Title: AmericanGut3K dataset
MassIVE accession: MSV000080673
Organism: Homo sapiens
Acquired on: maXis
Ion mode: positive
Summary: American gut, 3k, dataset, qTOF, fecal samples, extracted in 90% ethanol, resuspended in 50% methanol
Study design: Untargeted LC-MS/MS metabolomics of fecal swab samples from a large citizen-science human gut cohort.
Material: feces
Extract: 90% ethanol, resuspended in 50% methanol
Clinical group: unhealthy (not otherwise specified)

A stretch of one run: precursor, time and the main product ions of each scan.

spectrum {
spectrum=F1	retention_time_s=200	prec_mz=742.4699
# Mass	intensity
740.463	100
133.087	29
723.439	23
89.059	21
742.467	14
724.437	7
177.110	6
725.436	4
87.045	4
265.167	3
718.551	3
117.089	2
175.095	2
344.902	2
}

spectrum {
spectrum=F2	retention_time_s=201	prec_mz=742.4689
# Mass	intensity
740.464	100
133.085	28
723.438	24
89.059	15
742.466	11
724.438	8
177.110	5
221.139	4
175.100	3
740.389	3
353.226	3
529.010	3
730.021	2
700.432	2
}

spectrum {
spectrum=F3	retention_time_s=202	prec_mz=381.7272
# Mass	intensity
89.060	100
188.104	87
133.086	57
173.083	37
144.079	32
166.092	30
210.115	28
221.139	22
254.151	21
373.214	21
232.128	19
177.108	19
373.711	15
131.069	14
}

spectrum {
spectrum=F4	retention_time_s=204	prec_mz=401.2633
# Mass	intensity
89.060	100
133.088	80
177.111	50
384.739	46
221.138	44
144.077	40
384.238	39
210.125	34
155.098	33
395.232	32
199.130	29
243.149	29
166.090	28
176.103	24
}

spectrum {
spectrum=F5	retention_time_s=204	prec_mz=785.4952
# Mass	intensity
89.060	100
785.499	94
133.086	79
177.112	51
767.469	47
175.098	29
768.464	18
782.454	18
134.086	17
309.187	16
145.095	11
221.148	9
264.049	9
514.242	9
}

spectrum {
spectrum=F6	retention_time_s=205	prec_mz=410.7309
# Mass	intensity
133.086	100
103.040	75
89.063	73
173.078	41
151.064	38
265.080	36
254.148	34
232.128	33
182.093	31
207.119	31
166.102	29
239.118	28
404.739	28
402.705	26
}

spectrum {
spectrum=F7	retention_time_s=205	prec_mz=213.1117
# Mass	intensity
213.108	100
97.062	10
84.959	9
101.057	9
131.933	9
191.036	7
195.120	5
}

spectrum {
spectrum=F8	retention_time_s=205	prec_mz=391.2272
# Mass	intensity
89.058	100
133.088	64
177.111	57
155.103	55
102.068	20
199.130	20
80.053	19
207.128	14
103.035	14
147.095	13
219.129	12
182.091	12
146.091	11
265.166	11
}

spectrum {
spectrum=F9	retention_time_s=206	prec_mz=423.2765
# Mass	intensity
89.060	100
133.086	84
177.112	43
417.244	30
403.216	25
421.230	24
144.077	21
414.761	21
406.748	20
166.090	19
406.246	19
232.127	14
87.049	13
188.096	13
}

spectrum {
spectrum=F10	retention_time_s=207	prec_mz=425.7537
# Mass	intensity
133.087	100
89.059	80
188.105	63
417.241	50
177.113	39
144.079	33
232.130	30
166.091	25
254.145	24
210.118	23
417.743	22
406.758	15
221.137	13
276.155	13
}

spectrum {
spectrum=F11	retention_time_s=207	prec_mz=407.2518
# Mass	intensity
89.059	100
177.114	62
133.087	50
155.098	39
102.068	29
199.128	29
124.080	27
80.055	22
221.143	15
134.090	15
405.248	14
131.070	13
103.074	13
265.162	11
}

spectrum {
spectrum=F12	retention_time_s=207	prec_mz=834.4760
# Mass	intensity
834.475	100
831.395	8
793.541	6
772.630	6
330.857	6
832.397	6
826.304	5
227.174	5
88.048	5
408.193	5
493.583	5
533.110	5
438.109	4
553.958	4
}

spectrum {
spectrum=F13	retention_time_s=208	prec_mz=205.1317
# Mass	intensity
205.133	100
178.118	13
179.126	6
158.925	4
117.998	4
165.007	3
196.900	3
}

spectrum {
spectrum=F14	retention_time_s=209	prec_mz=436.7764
# Mass	intensity
133.085	100
89.060	93
177.113	44
435.218	32
221.138	26
144.078	26
166.093	24
210.115	21
243.151	20
155.099	20
265.170	18
199.124	17
357.206	11
124.079	11
}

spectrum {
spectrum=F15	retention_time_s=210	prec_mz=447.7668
# Mass	intensity
439.256	100
89.060	92
133.085	88
177.113	82
188.105	49
254.143	42
439.756	37
144.078	30
210.114	25
221.138	23
166.089	21
155.101	21
428.258	20
243.154	16
}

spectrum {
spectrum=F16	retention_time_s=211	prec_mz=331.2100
# Mass	intensity
331.211	100
329.196	13
130.089	3
113.100	3
237.091	2
131.047	2
220.909	2
279.114	2
329.101	2
299.086	2
110.058	2
194.854	2
236.104	2
125.095	2
}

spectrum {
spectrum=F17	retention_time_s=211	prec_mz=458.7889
# Mass	intensity
133.086	100
89.060	90
177.114	54
166.091	37
457.238	36
221.138	25
210.117	22
188.102	17
199.125	16
134.089	15
450.288	14
155.099	13
144.078	12
87.045	11
}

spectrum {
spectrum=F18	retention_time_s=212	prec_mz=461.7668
# Mass	intensity
89.060	100
133.087	75
177.113	41
166.090	40
144.077	27
232.128	14
254.142	13
188.105	13
87.043	12
221.151	11
210.120	10
199.122	10
131.074	8
178.113	7
}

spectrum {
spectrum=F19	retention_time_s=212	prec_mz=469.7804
# Mass	intensity
133.087	100
461.271	70
89.059	69
254.147	50
188.106	39
461.770	33
177.109	27
166.092	23
210.116	23
144.075	14
450.275	14
450.784	12
462.275	12
199.128	12
}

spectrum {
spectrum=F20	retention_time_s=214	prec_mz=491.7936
# Mass	intensity
89.060	100
133.086	67
166.090	55
177.111	45
483.278	45
483.784	39
210.118	34
491.794	33
144.077	23
221.140	21
188.104	17
254.146	16
472.292	16
232.132	13
}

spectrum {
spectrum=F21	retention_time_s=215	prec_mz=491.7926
# Mass	intensity
133.086	100
89.060	81
188.105	43
177.112	37
144.078	35
232.130	34
483.275	33
483.786	32
193.052	31
166.090	30
210.115	29
480.808	27
491.787	22
124.082	19
}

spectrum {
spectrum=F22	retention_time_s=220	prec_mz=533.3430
# Mass	intensity
89.060	100
193.049	87
133.085	85
527.306	69
177.112	61
524.828	60
166.092	54
188.106	46
527.805	40
144.078	38
525.342	36
210.115	33
221.140	33
254.139	30
}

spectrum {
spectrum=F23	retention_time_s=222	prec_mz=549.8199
# Mass	intensity
89.058	100
133.087	73
177.110	32
232.130	27
210.117	25
155.101	21
188.103	18
103.040	17
166.090	16
124.079	15
117.089	14
221.137	14
317.705	11
134.089	10
}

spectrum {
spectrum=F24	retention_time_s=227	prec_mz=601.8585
# Mass	intensity
133.085	100
177.113	95
89.060	88
221.138	35
601.854	32
124.080	24
199.126	22
87.046	21
265.169	16
210.115	15
80.053	14
593.847	12
590.869	11
276.152	11
}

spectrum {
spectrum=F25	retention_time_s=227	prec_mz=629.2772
# Mass	intensity
626.350	100
626.853	72
629.277	46
627.351	18
275.151	3
585.258	2
193.109	2
625.870	2
237.077	2
626.545	2
271.135	2
626.765	2
}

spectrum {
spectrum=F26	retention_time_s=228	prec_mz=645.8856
# Mass	intensity
645.891	100
644.010	87
133.088	86
89.061	62
643.410	60
637.374	42
177.112	35
643.906	34
634.888	31
635.395	25
638.377	22
637.873	20
243.147	16
265.167	15
}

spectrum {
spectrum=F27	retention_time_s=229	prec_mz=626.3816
# Mass	intensity
623.034	100
133.086	29
624.033	29
89.060	16
177.112	15
221.138	13
243.153	9
541.011	7
622.026	5
394.968	5
623.878	5
199.126	5
624.383	4
243.939	4
}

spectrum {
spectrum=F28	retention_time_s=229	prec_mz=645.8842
# Mass	intensity
645.887	100
133.086	51
89.060	42
177.113	40
634.904	34
637.371	30
643.406	30
644.010	28
221.136	23
637.881	18
643.909	17
638.375	16
124.084	12
635.397	11
}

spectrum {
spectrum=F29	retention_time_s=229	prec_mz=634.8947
# Mass	intensity
133.084	100
89.060	75
221.137	65
177.112	53
633.338	38
210.116	31
243.152	21
254.143	18
634.897	17
87.042	14
318.207	13
188.111	12
199.124	12
632.838	12
}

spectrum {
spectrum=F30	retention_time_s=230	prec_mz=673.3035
# Mass	intensity
673.304	100
670.876	17
670.374	16
671.375	7
247.833	5
337.940	4
616.365	4
587.496	4
487.461	4
648.886	4
669.097	4
217.100	4
415.441	4
669.349	4
}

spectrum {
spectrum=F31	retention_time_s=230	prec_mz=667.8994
# Mass	intensity
667.893	100
193.052	59
133.084	46
665.934	37
237.077	33
665.419	32
659.883	28
659.376	27
89.057	25
177.113	19
254.141	18
657.414	17
656.891	15
221.131	14
}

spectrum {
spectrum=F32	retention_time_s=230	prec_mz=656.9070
# Mass	intensity
133.085	100
655.356	82
89.058	58
177.113	42
254.139	30
656.900	19
243.156	18
122.066	15
276.154	14
232.130	14
188.112	13
615.864	13
124.080	12
287.195	12
}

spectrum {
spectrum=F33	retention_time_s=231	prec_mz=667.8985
# Mass	intensity
667.896	100
665.426	62
177.112	50
89.059	48
665.914	36
133.085	36
659.378	29
657.409	28
193.049	26
656.901	24
659.884	20
144.077	17
221.139	16
298.163	14
}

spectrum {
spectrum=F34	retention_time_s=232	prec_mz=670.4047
# Mass	intensity
133.087	100
177.113	67
89.061	40
667.897	35
668.398	24
659.387	22
155.099	21
199.127	20
221.139	17
117.094	16
188.104	13
243.157	12
265.170	12
87.044	12
}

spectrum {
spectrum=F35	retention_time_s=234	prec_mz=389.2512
# Mass	intensity
389.253	100
387.231	13
331.958	4
251.902	3
364.841	3
242.123	3
271.128	3
81.065	2
213.109	2
155.050	2
255.084	2
288.979	2
347.030	2
387.084	2
}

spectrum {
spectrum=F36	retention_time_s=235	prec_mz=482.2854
# Mass	intensity
89.060	100
177.114	84
133.086	73
188.102	36
124.082	35
199.123	28
166.089	26
102.068	26
87.045	23
144.077	21
155.096	18
210.111	18
235.802	18
243.148	17
}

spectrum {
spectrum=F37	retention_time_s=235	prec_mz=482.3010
# Mass	intensity
89.060	100
177.111	52
133.087	40
199.129	28
146.094	26
144.077	23
166.093	22
221.133	22
188.104	22
155.100	17
80.054	16
124.082	15
102.071	12
232.129	11
}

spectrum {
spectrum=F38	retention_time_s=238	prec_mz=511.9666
# Mass	intensity
133.085	100
177.113	79
89.059	79
166.088	51
188.105	50
215.128	35
155.100	35
221.139	35
102.069	33
124.080	29
210.116	23
144.077	20
195.098	17
393.211	17
}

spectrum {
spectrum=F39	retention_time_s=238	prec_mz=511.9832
# Mass	intensity
89.059	100
133.086	88
124.080	48
155.099	36
87.046	32
210.115	28
215.129	25
177.112	24
80.054	23
166.091	21
309.190	16
283.178	13
188.106	13
102.066	13
}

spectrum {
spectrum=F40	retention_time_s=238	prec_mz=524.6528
# Mass	intensity
133.086	100
89.061	95
177.113	80
221.137	42
232.130	41
166.090	40
144.077	36
124.082	28
276.154	26
243.151	21
188.104	21
210.115	19
80.054	18
254.142	18
}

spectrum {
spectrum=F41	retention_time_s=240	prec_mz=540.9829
# Mass	intensity
133.086	100
89.060	94
177.112	55
188.105	41
221.142	33
146.095	32
210.116	28
535.312	28
254.144	25
124.081	23
276.156	22
80.054	20
155.101	18
166.090	17
}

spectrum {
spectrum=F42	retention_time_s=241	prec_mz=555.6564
# Mass	intensity
89.061	100
133.086	72
177.113	70
215.131	32
221.144	27
210.118	25
166.090	25
188.100	23
124.080	17
255.147	17
550.311	17
548.329	16
287.186	15
199.126	15
}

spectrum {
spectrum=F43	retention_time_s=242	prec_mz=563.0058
# Mass	intensity
133.088	100
177.112	51
89.061	47
232.132	44
221.140	28
253.109	26
117.091	25
166.090	24
155.103	23
188.104	17
428.223	17
350.831	14
236.131	14
210.112	13
}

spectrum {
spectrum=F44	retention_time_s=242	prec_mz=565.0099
# Mass	intensity
89.059	100
177.113	83
133.088	67
221.138	40
199.127	34
155.100	32
102.069	26
124.081	19
80.054	18
168.109	16
166.090	16
563.302	15
188.103	15
87.046	15
}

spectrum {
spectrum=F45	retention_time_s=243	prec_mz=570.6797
# Mass	intensity
89.059	100
177.113	81
133.085	80
155.098	52
232.130	49
144.078	39
188.101	35
87.047	34
102.068	33
221.144	32
199.125	31
243.157	24
90.062	22
80.053	21
}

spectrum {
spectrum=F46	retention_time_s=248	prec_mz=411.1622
# Mass	intensity
411.160	100
351.135	12
337.105	10
388.221	10
167.112	9
107.088	9
271.069	9
405.113	8
388.976	8
363.117	8
391.124	8
369.161	7
265.081	6
297.111	6
}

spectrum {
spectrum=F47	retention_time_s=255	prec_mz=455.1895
# Mass	intensity
455.186	100
133.090	27
89.059	20
441.287	13
378.863	11
170.049	11
179.105	11
318.916	11
151.008	11
314.055	11
301.087	10
347.848	10
403.144	10
135.088	10
}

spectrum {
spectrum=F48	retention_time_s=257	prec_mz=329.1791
# Mass	intensity
185.027	100
199.044	30
227.079	20
213.058	10
327.202	10
85.104	9
154.002	8
201.043	8
323.121	8
187.027	7
231.074	7
86.099	7
271.035	7
284.927	6
}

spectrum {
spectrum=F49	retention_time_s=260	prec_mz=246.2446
# Mass	intensity
246.244	100
228.235	9
190.092	7
206.014	7
124.085	7
229.239	6
186.094	6
106.087	6
124.051	6
141.987	5
189.113	4
223.932	4
}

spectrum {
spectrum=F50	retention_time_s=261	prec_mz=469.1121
# Mass	intensity
469.109	100
133.086	15
326.103	12
348.983	9
401.215	9
404.035	9
165.002	9
368.709	9
190.118	8
155.141	7
215.118	7
407.033	7
431.123	6
122.104	6
}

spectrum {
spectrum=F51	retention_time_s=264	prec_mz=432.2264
# Mass	intensity
235.132	100
295.156	46
175.109	40
296.165	19
119.088	18
141.072	16
236.131	11
355.195	11
159.119	10
373.148	10
308.211	9
227.095	9
121.101	9
323.151	8
}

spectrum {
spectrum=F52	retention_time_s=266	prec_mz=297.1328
# Mass	intensity
297.135	100
295.149	28
95.084	16
81.037	8
143.023	7
172.952	7
178.012	7
176.118	7
235.127	7
269.066	6
156.095	6
254.034	6
202.039	6
204.141	6
}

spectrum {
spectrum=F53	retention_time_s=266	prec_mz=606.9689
# Mass	intensity
177.114	100
133.087	85
89.061	56
146.095	47
124.083	41
155.100	26
117.092	25
232.127	22
221.137	20
243.154	17
87.046	13
168.109	13
134.086	12
102.069	10
}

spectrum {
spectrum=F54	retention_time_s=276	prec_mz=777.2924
# Mass	intensity
777.297	100
133.093	14
415.227	12
89.060	11
707.377	9
397.062	9
110.074	9
243.127	9
398.452	9
560.313	9
634.087	9
775.297	8
177.113	8
363.208	8
}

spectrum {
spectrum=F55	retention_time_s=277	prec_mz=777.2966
# Mass	intensity
777.294	100
443.120	12
346.809	11
335.112	10
597.594	10
194.048	10
313.172	10
215.057	9
420.803	9
169.134	8
697.340	8
431.222	8
387.114	8
540.005	8
}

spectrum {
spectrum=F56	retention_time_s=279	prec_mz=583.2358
# Mass	intensity
583.237	100
403.185	16
173.085	13
201.129	13
166.090	10
149.036	10
159.114	10
223.153	10
177.114	9
250.801	9
234.160	9
577.986	9
579.997	8
257.143	8
}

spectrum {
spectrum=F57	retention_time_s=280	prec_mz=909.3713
# Mass	intensity
909.373	100
133.088	15
906.478	9
437.036	8
309.170	8
364.163	8
193.049	8
686.182	8
507.298	8
811.544	7
483.000	7
559.648	7
493.936	6
168.018	6
}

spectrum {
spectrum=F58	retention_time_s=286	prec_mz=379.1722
# Mass	intensity
379.176	100
121.100	47
301.162	31
237.148	30
93.068	24
321.164	21
302.172	20
177.133	16
238.151	16
97.991	15
115.042	11
79.052	11
195.135	11
122.102	10
}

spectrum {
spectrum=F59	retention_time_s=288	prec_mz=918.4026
# Mass	intensity
786.364	100
754.334	55
918.398	52
163.114	46
362.112	38
886.379	38
151.077	35
363.119	31
887.382	31
755.350	28
347.109	27
788.361	26
787.364	19
315.201	18
}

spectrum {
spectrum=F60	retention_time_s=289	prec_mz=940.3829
# Mass	intensity
940.386	100
881.367	20
909.368	20
716.276	20
908.363	20
369.074	19
347.108	16
831.455	12
384.095	12
402.171	12
854.399	11
195.040	11
383.093	11
796.218	10
}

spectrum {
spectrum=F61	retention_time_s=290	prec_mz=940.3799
# Mass	intensity
940.380	100
908.356	27
909.359	22
383.092	15
347.103	13
776.328	13
848.330	12
384.098	12
777.316	11
499.252	10
795.330	10
156.063	9
207.107	9
705.336	9
}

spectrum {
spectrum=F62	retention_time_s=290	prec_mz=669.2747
# Mass	intensity
669.282	100
609.248	21
177.112	17
549.242	16
169.101	15
227.143	14
602.021	14
610.244	14
146.101	12
409.292	12
481.184	12
133.088	11
287.187	11
551.230	11
}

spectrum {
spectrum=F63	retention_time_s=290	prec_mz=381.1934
# Mass	intensity
321.166	100
379.195	52
322.169	34
121.101	33
165.060	31
247.056	27
317.094	27
342.017	21
105.067	20
230.945	20
323.141	19
361.025	19
199.132	18
215.065	18
}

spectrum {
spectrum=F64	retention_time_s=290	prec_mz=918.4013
# Mass	intensity
786.362	100
918.408	55
754.331	40
787.364	39
886.383	37
362.114	24
151.074	18
887.374	17
755.340	14
163.110	14
788.363	11
123.082	8
145.102	8
161.098	7
}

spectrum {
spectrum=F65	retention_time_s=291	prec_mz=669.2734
# Mass	intensity
669.280	100
549.226	28
102.067	26
124.079	20
622.030	18
609.254	15
157.101	14
243.153	14
658.113	13
429.192	13
227.139	13
133.086	12
146.101	12
387.211	12
}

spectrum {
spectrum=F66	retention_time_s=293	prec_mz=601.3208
# Mass	intensity
601.320	100
599.252	13
287.135	10
543.297	7
155.090	7
414.210	7
516.820	7
264.025	6
359.074	6
508.137	6
199.129	6
297.278	6
306.130	6
599.293	6
}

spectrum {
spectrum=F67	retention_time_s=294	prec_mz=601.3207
# Mass	intensity
601.321	100
389.220	19
117.055	16
539.254	11
270.063	10
599.256	10
406.003	9
214.135	9
155.099	8
204.962	8
520.499	8
334.235	8
93.070	8
576.229	7
}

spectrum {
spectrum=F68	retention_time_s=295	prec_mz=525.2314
# Mass	intensity
525.234	100
405.183	15
465.207	12
466.215	9
285.145	7
467.263	6
523.212	6
145.098	6
347.217	6
457.028	6
117.068	6
166.095	5
281.174	5
133.103	5
}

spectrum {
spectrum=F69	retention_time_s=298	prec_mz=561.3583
# Mass	intensity
561.360	100
165.091	14
383.206	14
289.034	12
253.112	11
486.105	11
155.098	11
221.123	11
449.146	11
514.295	11
333.132	10
167.094	9
323.186	9
499.199	9
}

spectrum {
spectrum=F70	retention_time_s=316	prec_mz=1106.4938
# Mass	intensity
808.345	100
810.349	22
809.346	21
748.317	18
383.091	16
776.315	13
1103.412	7
506.160	7
777.316	7
1102.430	7
663.289	6
396.104	6
584.052	6
465.131	6
}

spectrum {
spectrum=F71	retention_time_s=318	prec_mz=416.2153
# Mass	intensity
119.086	100
135.080	14
120.089	11
129.054	3
416.213	2
107.085	2
133.065	2
}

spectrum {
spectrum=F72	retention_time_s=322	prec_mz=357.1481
# Mass	intensity
357.148	100
77.004	7
230.061	7
346.714	7
349.228	7
332.195	7
276.233	6
334.166	6
209.015	6
328.049	6
268.141	5
258.035	5
326.868	5
337.209	5
}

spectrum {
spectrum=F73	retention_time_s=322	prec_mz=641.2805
# Mass	intensity
641.274	100
199.151	31
639.299	23
522.225	11
521.247	11
581.234	10
461.212	9
581.271	8
394.767	7
341.166	7
579.281	6
637.296	6
462.225	6
173.137	6
}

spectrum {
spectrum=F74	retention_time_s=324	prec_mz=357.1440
# Mass	intensity
357.145	100
295.686	9
163.063	9
170.052	9
337.121	9
314.182	8
332.200	7
169.054	6
77.002	6
86.110	5
137.105	5
323.233	5
315.178	5
272.814	5
}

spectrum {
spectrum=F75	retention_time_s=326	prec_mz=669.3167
# Mass	intensity
357.146	100
358.144	19
359.155	13
357.213	7
566.206	7
146.100	7
177.107	7
562.005	7
523.287	6
518.163	6
521.143	6
619.990	6
449.251	5
258.994	5
}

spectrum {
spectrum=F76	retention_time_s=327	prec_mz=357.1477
# Mass	intensity
357.150	100
133.061	12
166.091	9
299.033	9
341.012	8
355.294	8
332.199	7
148.122	7
81.071	6
171.119	6
149.042	6
263.097	6
118.077	6
129.076	5
}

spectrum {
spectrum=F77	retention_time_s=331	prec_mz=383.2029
# Mass	intensity
383.204	100
195.045	9
185.026	7
279.118	7
255.026	7
365.246	7
381.142	7
121.031	7
147.075	7
251.152	7
353.185	7
305.060	6
369.350	6
79.054	5
}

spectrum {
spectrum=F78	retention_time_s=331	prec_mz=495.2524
# Mass	intensity
175.149	100
435.234	21
437.206	20
176.148	15
377.188	15
107.084	12
119.089	12
91.053	10
235.174	10
376.221	10
378.205	10
375.212	9
133.104	9
415.238	9
}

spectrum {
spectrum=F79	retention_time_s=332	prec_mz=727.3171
# Mass	intensity
727.315	100
667.298	26
725.334	23
668.298	16
225.164	16
285.187	15
607.301	13
605.293	9
665.330	8
572.232	8
403.244	7
439.191	7
665.286	7
703.306	7
}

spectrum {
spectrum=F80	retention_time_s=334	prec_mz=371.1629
# Mass	intensity
371.165	100
346.212	12
369.268	12
245.933	10
133.102	10
353.291	9
95.083	8
283.186	8
251.156	7
347.216	7
173.011	6
291.940	6
}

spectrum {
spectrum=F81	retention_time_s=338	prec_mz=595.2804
# Mass	intensity
595.273	100
355.192	17
181.030	16
535.254	15
475.225	15
547.996	11
257.169	10
273.176	9
130.048	9
268.988	9
191.110	8
265.253	8
432.760	8
371.190	8
}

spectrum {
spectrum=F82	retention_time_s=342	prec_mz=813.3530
# Mass	intensity
813.356	100
811.370	39
693.323	17
753.322	16
169.098	15
754.335	11
658.252	8
692.329	8
747.313	8
573.268	7
811.455	7
759.442	7
811.535	7
751.348	6
}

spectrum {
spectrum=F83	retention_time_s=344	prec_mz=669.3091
# Mass	intensity
669.314	100
667.332	63
609.294	21
489.250	17
549.264	14
429.231	14
547.278	12
667.267	10
369.202	10
200.159	8
227.185	8
119.083	7
145.103	7
193.087	7
}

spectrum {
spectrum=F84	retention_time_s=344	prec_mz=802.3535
# Mass	intensity
361.080	100
362.085	54
802.361	52
800.429	12
333.084	12
771.342	11
768.503	10
417.230	9
799.306	9
322.238	9
363.115	9
683.319	9
762.439	9
799.379	9
}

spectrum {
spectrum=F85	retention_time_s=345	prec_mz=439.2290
# Mass	intensity
439.226	100
437.263	43
319.184	26
377.226	14
379.203	13
383.155	13
377.256	12
119.087	10
437.195	10
275.083	9
301.021	8
81.069	8
121.098	8
259.207	8
}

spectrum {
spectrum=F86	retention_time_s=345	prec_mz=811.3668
# Mass	intensity
811.374	100
511.267	18
751.358	16
237.079	16
752.350	15
809.153	15
753.347	14
691.324	13
807.463	12
213.090	11
692.333	11
621.160	11
156.986	10
175.094	10
}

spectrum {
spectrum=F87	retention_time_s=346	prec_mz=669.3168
# Mass	intensity
667.326	100
669.312	89
609.288	41
547.289	27
549.273	20
607.303	15
285.155	14
133.098	12
489.225	11
548.288	11
287.199	11
610.282	10
429.238	9
132.092	9
}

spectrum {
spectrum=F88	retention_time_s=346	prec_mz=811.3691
# Mass	intensity
811.369	100
751.355	43
753.352	28
371.157	18
385.176	18
808.342	15
691.339	14
309.220	13
752.324	13
692.341	12
809.172	12
580.377	11
762.440	11
451.270	10
}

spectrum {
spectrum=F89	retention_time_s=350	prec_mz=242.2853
# Mass	intensity
242.284	100
123.083	5
}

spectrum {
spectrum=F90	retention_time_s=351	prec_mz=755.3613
# Mass	intensity
753.365	100
695.330	32
696.323	24
573.297	23
697.325	23
453.262	22
371.163	17
633.322	17
751.521	16
169.100	15
752.361	15
253.195	15
145.099	14
693.356	13
}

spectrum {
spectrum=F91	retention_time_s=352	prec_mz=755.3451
# Mass	intensity
755.352	100
753.368	63
695.323	28
693.341	22
129.074	12
253.195	12
575.290	11
697.332	11
696.311	10
189.126	10
453.255	9
542.729	8
513.293	8
732.339	8
}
